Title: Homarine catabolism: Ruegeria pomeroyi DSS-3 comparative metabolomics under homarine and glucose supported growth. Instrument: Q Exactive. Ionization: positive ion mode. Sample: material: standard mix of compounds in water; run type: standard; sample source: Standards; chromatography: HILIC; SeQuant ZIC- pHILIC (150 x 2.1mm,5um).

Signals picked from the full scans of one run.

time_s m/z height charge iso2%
95 249.216 2.8e4 - -
95 183.101 2.6e4 - -
96 71.050 2.5e5 - -
96 287.089 1.7e5 - -
96 60.058 1.1e5 - -
96 89.060 9.9e4 - -
96 123.081 4.1e4 - -
96 279.238 4.1e4 - -
96 198.128 4.0e4 - -
96 247.181 3.7e4 - -
96 393.187 3.1e4 - -
96 127.075 3.1e4 - -
96 82.066 2.7e4 - -
97 327.105 2.6e5 - -
97 148.097 2.3e5 - -
97 175.179 1.1e5 - -
97 206.102 9.8e4 - -
97 204.123 9.7e4 - -
97 247.118 7.9e4 - -
97 225.073 7.8e4 - -
97 191.118 7.0e4 - -
97 306.191 6.3e4 - -
97 233.121 6.2e4 - -
97 241.134 6.1e4 - -
97 252.217 6.0e4 - -
97 285.140 5.8e4 - -
97 113.060 5.8e4 - -
97 238.211 4.5e4 - -
97 97.065 4.1e4 - -
97 197.081 4.1e4 - -
97 283.249 3.9e4 - -
97 142.086 3.7e4 - -
97 168.123 3.5e4 - -
97 290.160 3.1e4 - -
97 217.160 2.5e5 - -
97 271.058 2.0e5 - -
97 249.133 1.1e5 - -
97 310.186 6.9e4 - -
97 343.079 5.9e4 - -
97 222.134 5.4e4 - -
97 261.145 5.0e4 - -
97 343.005 4.7e4 - -
97 95.050 4.6e4 - -
97 98.985 4.5e4 - -
97 192.138 4.2e4 - -
97 288.290 3.7e4 - -
97 100.087 3.7e4 - -
97 167.107 3.4e4 - -
97 218.139 3.1e4 - -
97 123.044 3.0e4 - -
97 290.196 2.8e4 - -
98 101.024 2.1e5 - -
98 327.031 1.9e5 - -
98 165.195 1.1e5 - -
98 408.186 7.2e4 - -
98 316.176 5.1e4 - -
98 118.058 5.1e4 - -
98 680.479 5.1e4 - -
98 151.131 4.6e4 - -
98 538.118 4.5e4 - -
98 144.102 4.2e4 - -
98 109.102 4.2e4 - -
98 148.112 4.0e4 - -
98 234.185 3.9e4 - -
98 229.199 3.4e4 - -
98 216.095 3.0e4 - -
98 149.060 3.0e4 - -
98 242.139 3.0e4 - -
99 216.123 1.5e5 - -
99 291.155 7.9e4 - -
99 362.181 7.9e4 - -
99 205.107 7.5e4 - -
99 197.165 6.8e4 - -
99 609.090 6.5e4 - -
99 269.100 6.3e4 - -
99 107.071 5.8e4 - -
99 431.086 5.2e4 - -
99 200.128 5.0e4 - -
99 179.162 4.7e4 - -
99 304.139 4.6e4 - -
99 302.160 4.6e4 - -
99 99.045 4.5e4 - -
99 337.232 4.4e4 - -
99 61.049 3.7e4 - -
99 276.159 3.1e4 - -
99 283.154 2.8e4 - -
99 110.060 2.3e4 - -
100 173.081 2.5e5 - -
100 102.055 2.4e5 - -
100 103.039 1.6e5 - -
100 180.159 1.3e5 - -
100 313.068 1.1e5 - -
100 279.093 7.5e4 - -
100 250.165 7.2e4 - -
100 142.050 6.8e4 - -
100 105.045 6.3e4 - -
100 321.023 5.8e4 - -
100 318.218 5.0e4 - -
100 199.097 4.7e4 - -
100 213.112 4.6e4 - -
